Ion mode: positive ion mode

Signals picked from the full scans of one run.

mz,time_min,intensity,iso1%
304.149,0.94,3.7e1,-
249.044,0.95,6.3e1,-
131.049,0.95,3.6e1,-
495.024,0.96,9.6e1,-
131.095,0.96,4.2e1,-
130.091,0.97,1.9e2,-
277.040,0.97,1.0e2,-
545.066,0.97,4.2e1,-
460.202,0.98,4.0e1,-
118.091,0.99,1.2e2,-
230.997,0.99,8.3e1,-
832.942,0.99,4.4e1,-
437.954,1.00,1.0e2,-
398.004,1.00,6.7e1,-
320.049,1.01,5.9e1,-
620.005,1.02,6.1e1,-
677.070,1.02,4.2e1,32
757.073,1.02,3.6e1,-
756.081,1.04,7.0e1,-
677.083,1.09,4.6e1,-
175.125,1.13,6.9e1,-
705.086,1.15,1.0e2,-
277.037,1.15,3.7e1,-
310.095,1.16,1.1e2,-
280.093,1.16,1.0e2,-
576.013,1.16,3.7e1,-
693.049,1.17,5.7e1,-
721.041,1.17,3.9e1,-
319.054,1.18,5.8e1,-
415.977,1.18,3.7e1,-
810.948,1.18,5.5e1,-
693.044,1.18,5.5e1,-
335.012,1.18,4.3e1,-
415.965,1.18,3.7e1,-
590.004,1.19,6.7e1,-
677.071,1.19,5.4e1,-
177.045,1.20,1.1e2,-
141.024,1.20,9.1e1,11
229.959,1.21,6.2e1,-
413.970,1.24,7.4e1,-
118.949,1.28,3.7e1,-
118.090,1.29,1.7e2,-
277.037,1.29,8.5e1,-
219.102,1.29,5.5e1,-
130.974,1.32,4.3e1,-
124.046,1.33,4.6e1,-
287.972,1.34,3.6e1,-
143.965,1.34,4.3e1,-
304.051,1.36,5.8e1,-
335.011,1.37,4.2e1,-
113.969,1.38,7.6e1,-
415.971,1.38,4.9e1,-
454.992,1.38,4.5e1,-
128.957,1.38,3.8e1,-
133.037,1.42,8.9e1,-
150.064,1.43,1.7e2,-
104.058,1.43,4.8e1,-
705.084,1.44,1.4e2,36
233.065,1.44,1.1e2,-
162.028,1.45,7.5e1,-
308.528,1.45,5.9e1,-
615.182,1.45,3.9e1,-
340.089,1.46,8.2e1,-
1080.073,1.46,6.1e1,-
478.031,1.46,3.6e1,-
664.118,1.47,8.7e1,-
721.048,1.47,8.0e1,35
251.077,1.47,7.5e1,-
667.128,1.48,4.0e1,-
482.109,1.50,1.0e2,25
1023.145,1.51,4.8e1,45
304.049,1.54,7.6e1,-
335.005,1.54,5.2e1,-
362.980,1.55,6.0e1,-
413.968,1.56,1.0e2,-
320.045,1.57,5.3e1,-
810.961,1.58,4.6e1,-
1054.062,1.59,8.4e1,40
695.041,1.59,6.5e1,33
719.079,1.59,6.4e1,-
412.962,1.59,5.5e1,-
302.076,1.59,4.1e1,-
360.048,1.60,1.9e2,15
677.076,1.60,1.2e2,-
663.083,1.60,9.3e1,-
625.998,1.60,5.1e1,-
678.089,1.60,4.0e1,-
315.999,1.60,3.7e1,-
693.040,1.61,1.6e2,-
287.976,1.61,1.5e2,-
692.032,1.61,9.6e1,-
694.035,1.61,6.1e1,-
757.027,1.61,5.4e1,-
1102.058,1.61,4.8e1,-
567.046,1.61,4.1e1,-
1022.098,1.61,3.8e1,-
1052.072,1.62,1.4e2,52
576.019,1.62,1.3e2,-
1051.071,1.62,3.7e1,-
412.968,1.62,4.5e1,-
